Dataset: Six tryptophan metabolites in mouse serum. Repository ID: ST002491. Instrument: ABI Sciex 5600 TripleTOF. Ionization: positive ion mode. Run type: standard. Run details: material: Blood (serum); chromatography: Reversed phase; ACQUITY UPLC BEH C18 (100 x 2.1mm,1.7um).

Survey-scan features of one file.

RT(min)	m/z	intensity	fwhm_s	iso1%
0.87	84.959	1.7e3	10	-
1.47	63.998	1.7e4	7	2
1.47	273.963	4.0e3	7	-
1.47	256.960	3.5e3	7	-
1.47	101.003	3.4e3	10	-
1.47	144.988	3.2e3	19	-
1.47	195.949	2.9e3	10	-
1.47	61.011	2.4e3	7	-
1.47	62.990	2.2e3	14	-
1.47	240.988	1.9e3	7	-
1.47	225.010	1.8e3	12	-
1.47	223.944	1.7e3	10	-
1.47	245.968	1.4e3	7	-
1.47	97.995	1.2e3	7	-
1.51	79.021	3.7e4	12	13
1.51	178.946	2.0e3	10	-
1.78	141.958	2.8e3	107	-
2.02	108.080	1.8e3	10	-
2.18	160.075	9.0e4	10	14
2.18	191.082	2.0e3	14	-
2.30	403.138	2.1e3	12	-
2.34	366.145	2.0e4	7	-
2.38	75.026	1.8e3	10	-
2.54	130.966	1.8e3	268	-
2.69	209.092	6.6e4	10	12
2.69	192.066	2.9e4	10	-
2.69	136.075	8.1e3	10	-
2.69	146.060	4.1e3	10	-
2.69	94.065	2.6e3	10	-
2.85	127.073	1.5e3	7	-
3.33	162.055	1.2e4	10	9
3.68	160.039	2.1e3	7	-
3.68	304.962	1.4e3	10	-
3.72	188.070	6.7e4	7	-
3.72	206.045	5.8e4	10	15
3.72	228.027	2.0e3	10	-
3.72	146.060	2.0e3	7	-
3.92	146.060	9.9e3	10	11
4.12	144.080	9.7e4	7	-
4.12	161.107	1.3e4	7	-
4.12	195.081	1.2e4	7	-
4.16	190.049	1.0e5	10	14
4.16	192.065	1.4e4	7	-
4.16	146.059	5.4e3	10	-
4.16	162.054	2.8e3	10	15
4.16	212.032	2.1e3	7	-
4.20	144.044	2.6e3	7	-
4.56	366.145	1.6e3	7	25
4.60	305.156	1.4e3	12	-
5.39	162.055	1.1e5	10	-
5.74	359.100	5.0e3	10	22
5.74	337.118	1.9e3	10	-
5.90	169.120	7.1e3	7	-
5.90	304.144	5.2e3	7	-
5.90	111.116	4.7e3	7	-
6.02	134.060	4.7e4	10	-
6.50	206.081	3.8e4	7	13
6.50	228.063	1.1e4	7	12
6.50	130.065	5.6e3	7	13
6.50	188.070	5.3e3	7	13
6.50	160.075	4.1e3	7	-
6.50	301.027	2.1e3	7	-
6.73	162.055	2.2e4	10	13
6.73	144.044	7.0e3	7	-
6.73	274.003	2.0e3	7	-
6.89	146.060	6.8e4	10	11
6.89	118.065	1.4e4	10	10
7.09	167.104	1.2e3	7	-
7.13	354.145	1.5e3	12	-
7.33	180.095	4.6e3	7	-
7.37	176.071	2.9e4	7	12
7.37	130.065	1.9e4	12	10
7.37	146.060	1.3e3	7	-
7.41	149.045	1.4e4	10	-
7.41	321.131	4.2e3	10	16
7.49	408.155	3.9e3	10	-
7.60	148.075	9.5e4	10	12
7.60	246.994	2.7e3	7	-
7.60	130.065	1.9e3	10	-
7.60	147.067	1.4e3	14	-
7.64	185.114	6.4e3	7	10
7.64	321.131	1.7e3	10	-
8.08	436.164	1.3e3	7	-
8.12	186.221	1.6e3	10	21
8.16	288.149	1.3e4	7	23
8.24	170.060	1.1e4	10	13
8.24	188.070	9.1e3	10	-
8.52	343.106	1.2e3	10	-
8.55	242.079	5.7e3	7	-
8.55	220.097	3.5e3	7	-
8.63	315.109	1.4e3	7	-
8.67	190.086	4.2e4	7	12
8.67	130.065	2.0e4	7	11
8.67	172.075	4.8e3	7	13
8.67	189.078	3.4e3	7	-
8.67	285.031	3.3e3	10	-
8.67	289.002	2.0e3	10	-
8.71	377.148	3.9e3	7	-
8.71	212.068	2.0e3	7	-
8.71	261.008	2.0e3	7	-
8.71	331.208	1.6e3	14	18
9.27	321.123	1.3e3	12	-
9.54	279.077	3.6e3	7	-
9.78	170.060	4.5e3	10	13
9.78	188.070	4.0e3	10	-
10.10	213.110	2.1e4	12	13
10.10	191.128	1.7e3	7	14
10.22	211.133	4.7e3	10	14
10.22	233.114	4.7e3	10	12
10.26	246.242	4.2e3	7	-
10.46	226.180	1.4e3	10	20
10.53	277.041	2.2e4	7	-
10.53	279.038	8.9e3	7	-
10.53	299.023	6.8e3	7	-
10.53	301.020	2.6e3	7	-
10.61	319.160	2.0e3	12	21
10.61	112.955	1.4e3	644	-
10.69	307.107	2.6e3	10	-
10.69	213.146	2.1e3	12	-
10.89	158.961	2.8e3	656	17
11.48	281.050	1.4e3	7	-
11.80	250.178	6.2e3	17	18
11.80	228.196	3.3e3	14	17
11.84	158.153	1.4e3	10	-
11.88	339.054	3.8e3	7	-
11.88	281.051	3.7e3	7	-
12.12	223.064	1.1e4	10	-
12.12	263.056	2.6e3	10	-
12.16	274.274	5.2e4	7	18
12.20	230.248	1.9e3	7	-
12.36	309.131	1.4e4	14	29
12.40	353.157	4.1e3	10	23
12.40	245.078	2.8e3	14	-
12.40	348.201	1.3e3	10	-
12.40	149.023	1.2e3	12	-
12.44	397.182	7.1e3	12	22
12.44	441.210	3.9e3	24	26
12.44	436.253	2.9e3	12	-
12.44	392.228	2.2e3	10	-
12.47	480.279	1.8e3	14	-
12.47	485.235	1.4e3	24	-
12.71	568.338	2.0e3	59	49
12.75	520.339	4.8e3	50	34
12.79	526.292	6.7e3	36	-
12.79	329.006	1.6e3	10	-
12.79	311.186	1.2e3	7	-
12.83	393.286	2.5e3	10	-
12.87	415.211	6.6e3	12	-
12.95	350.253	3.6e3	14	35
12.95	848.538	3.5e3	62	-
12.95	838.511	2.2e3	29	-
12.95	241.141	2.2e3	10	-
12.95	544.339	2.0e3	45	48
12.95	774.560	1.8e3	38	-
13.03	478.292	1.6e3	50	-
13.03	851.555	1.2e3	24	-
13.07	496.339	4.3e3	40	31
13.07	840.518	1.7e3	69	-
13.07	518.320	1.5e3	33	-
13.07	880.477	1.4e3	50	-
13.11	747.567	1.9e3	21	-
13.11	778.050	1.5e3	33	-
13.11	523.359	1.3e3	17	-
13.15	415.211	6.4e4	10	33
13.15	437.193	4.5e4	10	29
13.15	460.268	1.1e4	14	-
13.15	453.168	4.0e3	10	-
13.15	766.551	1.6e3	17	-
13.15	768.557	1.5e3	19	-
13.19	820.617	1.4e3	24	-
13.23	355.071	4.4e3	7	-
13.23	391.278	3.3e3	83	-
13.23	195.101	2.7e3	10	-
13.23	413.071	2.1e3	17	-
13.23	167.070	1.9e3	14	-
13.23	789.550	1.9e3	52	-
13.23	816.551	1.5e3	24	-
13.23	779.550	1.4e3	29	-
13.27	780.551	6.5e4	71	48
13.27	791.561	2.2e3	116	-
13.27	796.527	2.2e3	59	-
13.27	849.542	1.8e3	45	-
13.27	789.032	1.6e3	31	-
13.27	800.544	1.2e3	31	-
13.31	759.572	2.8e5	52	-
13.31	840.567	1.8e3	14	-
13.31	777.542	1.8e3	50	-
13.31	752.553	1.7e3	12	-
13.31	882.483	1.4e3	29	-
13.31	868.545	1.3e3	14	-
13.31	341.175	1.2e3	31	-
13.35	522.354	3.5e3	31	-
13.35	786.534	3.0e3	45	-
13.35	406.749	2.0e3	64	67
13.35	546.355	1.7e3	33	-
13.39	787.537	3.3e3	52	-
13.39	865.524	2.6e3	17	-
13.39	527.295	2.6e3	12	-
13.39	409.749	1.3e3	21	-
13.39	842.525	1.3e3	81	-
13.43	407.749	4.4e3	76	61
13.43	399.263	3.4e3	93	-
13.43	782.061	3.4e3	40	63
13.43	769.556	3.1e3	31	63
13.43	756.147	2.2e3	17	67
13.43	784.076	2.0e3	21	-
13.43	850.551	2.0e3	48	-
13.43	805.556	1.5e3	43	-
13.43	357.067	1.5e3	19	-
13.43	860.494	1.4e3	50	-
13.46	502.292	3.7e3	40	-
13.46	337.167	3.6e3	88	-
13.46	781.051	2.9e3	21	-
13.46	771.064	2.5e3	31	-
13.46	400.271	2.3e3	95	-
13.46	778.041	1.8e3	29	-
13.46	420.754	1.5e3	33	-
13.46	812.549	1.5e3	74	-
13.46	821.539	1.3e3	57	-
13.50	758.568	4.2e5	69	-
13.50	390.773	3.0e3	71	-
13.50	736.574	2.0e3	38	-
13.50	801.550	1.7e3	40	-
13.50	827.542	1.6e3	14	-
13.50	800.534	1.3e3	19	-
13.50	525.373	1.2e3	67	-
13.54	398.762	5.9e3	88	-
13.54	794.600	5.2e3	48	-
13.54	793.559	3.6e3	69	51
13.54	778.051	2.4e3	24	94
13.54	789.042	2.3e3	50	105
13.54	842.582	2.0e3	24	-
13.54	787.027	1.8e3	26	-
13.54	758.183	1.7e3	48	-
13.54	764.596	1.7e3	78	-
13.54	409.250	1.7e3	71	75
13.54	828.549	1.7e3	24	-
13.54	862.501	1.6e3	57	-
13.54	795.060	1.5e3	19	-
13.54	757.557	1.4e3	52	-
13.58	812.037	1.4e3	33	111
13.58	843.523	1.4e3	52	-
13.62	770.568	7.9e3	88	-
13.62	783.065	2.7e3	38	-
13.62	788.043	2.6e3	29	-
13.62	800.038	1.8e3	59	-
13.62	785.654	1.5e3	36	-
13.62	760.479	1.4e3	24	-
13.62	813.051	1.3e3	12	54
13.62	770.056	1.3e3	33	-
13.66	761.588	3.6e5	10	-
13.66	788.033	3.9e3	17	-
13.66	779.543	1.9e3	14	-
13.66	803.555	1.7e3	14	-
13.66	767.546	1.5e3	40	-
13.66	505.350	1.3e3	45	-
13.70	798.540	3.0e3	12	-
13.70	777.553	2.0e3	26	-
13.74	339.182	3.2e3	119	-
13.74	391.779	2.6e3	119	73
13.74	756.155	2.2e3	12	-
13.74	837.617	1.7e3	17	-
13.74	859.602	1.6e3	12	-
13.74	726.537	1.5e3	43	-
13.74	791.049	1.4e3	52	-
13.74	790.041	1.2e3	29	-
13.78	788.539	3.9e3	38	-
13.78	524.370	3.3e3	74	-
13.78	790.555	2.9e3	86	-
13.78	408.749	2.4e3	90	-
13.78	748.579	2.3e3	69	44
13.78	768.551	2.0e3	83	-
13.78	795.605	1.9e3	45	-
13.78	809.651	1.7e3	116	-
13.78	772.068	1.5e3	59	-
13.78	874.581	1.3e3	26	-
13.82	771.610	1.9e3	45	-
13.82	861.499	1.7e3	38	-
13.82	780.065	1.4e3	50	-
13.82	864.532	1.3e3	12	-
13.86	771.572	3.6e3	90	-
13.86	758.165	2.5e3	14	-
13.86	782.085	2.3e3	10	-
13.86	193.159	1.5e3	12	-
13.86	805.541	1.5e3	12	-
13.90	795.570	4.2e3	29	-
13.90	850.564	2.5e3	45	-
13.90	786.654	1.7e3	67	-
13.90	732.558	1.6e3	38	-
13.90	838.618	1.4e3	10	-
13.90	844.534	1.3e3	21	68
13.94	799.537	2.1e3	52	-
13.94	724.526	1.8e3	69	-
13.94	789.544	1.7e3	36	-
13.94	775.558	1.7e3	52	-
13.94	736.577	1.6e3	17	-
13.94	798.531	1.5e3	12	-
13.98	756.552	2.7e3	145	-
13.98	824.545	1.3e3	31	-
13.98	779.556	1.3e3	62	83
13.98	339.162	1.2e3	69	-
14.02	782.566	4.5e4	145	-
14.02	746.568	1.0e4	102	44
14.02	800.576	5.6e3	26	57
14.02	774.549	1.8e3	45	-
14.02	801.042	1.7e3	64	-
14.02	575.501	1.5e3	24	-
14.02	837.538	1.4e3	10	-
14.06	759.170	1.2e3	45	-
14.06	413.276	1.2e3	19	-
14.10	851.574	2.1e3	24	-
14.10	782.077	1.8e3	31	-
14.10	758.182	1.4e3	17	-
14.14	339.179	3.2e3	24	27
14.14	751.545	2.9e3	105	60
14.14	770.604	1.8e3	24	-
14.14	795.070	1.5e3	24	-
14.18	403.780	1.6e3	126	-
14.22	504.344	4.3e3	116	-
14.22	776.581	1.7e3	19	-
14.22	815.564	1.5e3	19	-
14.22	803.595	1.3e3	62	-
14.22	844.543	1.3e3	19	-
14.22	822.544	1.3e3	19	-
14.26	783.569	1.8e4	154	-
14.26	793.570	3.9e3	26	-
14.26	365.135	3.6e3	19	27
14.26	795.609	1.8e3	21	-
14.26	404.282	1.4e3	59	-
14.30	355.224	8.7e3	7	-
14.30	716.521	4.5e3	90	52
14.30	795.571	3.3e3	31	-
14.30	850.590	2.1e3	17	-
14.30	731.605	1.9e3	59	-
14.30	421.257	1.4e3	57	-
14.30	777.565	1.3e3	31	-
14.30	866.580	1.3e3	17	-
14.34	816.582	1.6e3	26	-
14.34	341.179	1.5e3	83	-
14.34	664.417	1.4e3	29	-
14.34	769.585	1.4e3	10	-
14.38	748.526	7.5e3	86	48
14.38	411.769	3.0e3	135	38
14.38	842.549	2.3e3	14	-
14.38	799.547	1.4e3	24	-
14.38	848.564	1.3e3	40	-
14.41	335.125	1.6e4	7	-
14.41	313.144	1.0e4	7	-
14.41	792.565	7.7e3	126	-
14.41	750.541	7.1e3	97	-
14.41	149.023	2.4e3	7	-
14.41	874.562	2.2e3	40	-
14.41	829.559	1.7e3	14	-
14.41	826.598	1.5e3	17	67
14.45	804.553	2.7e3	81	-
14.45	313.235	2.4e3	12	-
14.45	752.553	1.9e3	93	-
14.45	484.386	1.7e3	10	-
14.45	718.534	1.5e3	64	-
14.49	794.581	7.1e3	38	-
14.49	384.324	1.2e3	152	-
14.53	505.346	1.6e3	107	-
14.53	892.536	1.3e3	26	-
14.53	795.061	1.3e3	71	-
14.57	846.594	1.2e3	24	-
14.61	777.576	1.4e3	67	-
14.65	794.568	6.9e3	17	-
14.69	469.185	3.4e3	7	-
14.69	793.593	1.9e3	24	-
14.69	841.573	1.6e3	97	-
14.73	371.101	6.2e3	10	-
14.73	817.580	1.5e3	76	-
14.77	766.573	5.7e3	154	-
14.77	851.575	1.6e3	14	-
14.81	858.591	3.5e3	100	52
14.81	793.557	2.3e3	14	-
14.81	281.051	1.8e3	10	-
14.81	664.417	1.4e3	17	-
14.85	813.550	1.5e3	93	-
14.85	622.407	1.4e3	14	-
14.85	855.567	1.4e3	40	-
14.89	822.550	1.4e3	59	-
14.93	816.574	1.7e3	81	-
14.97	824.570	2.1e3	31	-
14.97	608.392	1.3e3	14	36
15.05	824.551	2.1e3	45	66
15.09	856.581	1.4e4	114	-
15.09	830.561	1.4e4	171	64
15.09	794.565	5.6e3	21	-
15.09	840.570	3.0e3	119	-
15.13	678.433	1.2e3	19	-
15.21	284.295	3.2e3	14	31
15.21	445.764	1.8e3	119	-
15.21	743.542	1.3e3	31	-
15.29	766.535	1.7e3	33	-
15.29	851.578	1.7e3	48	-
15.29	820.071	1.3e3	62	-
15.29	819.067	1.2e3	14	-
15.33	436.778	2.0e3	109	-
15.33	791.574	1.6e3	19	-
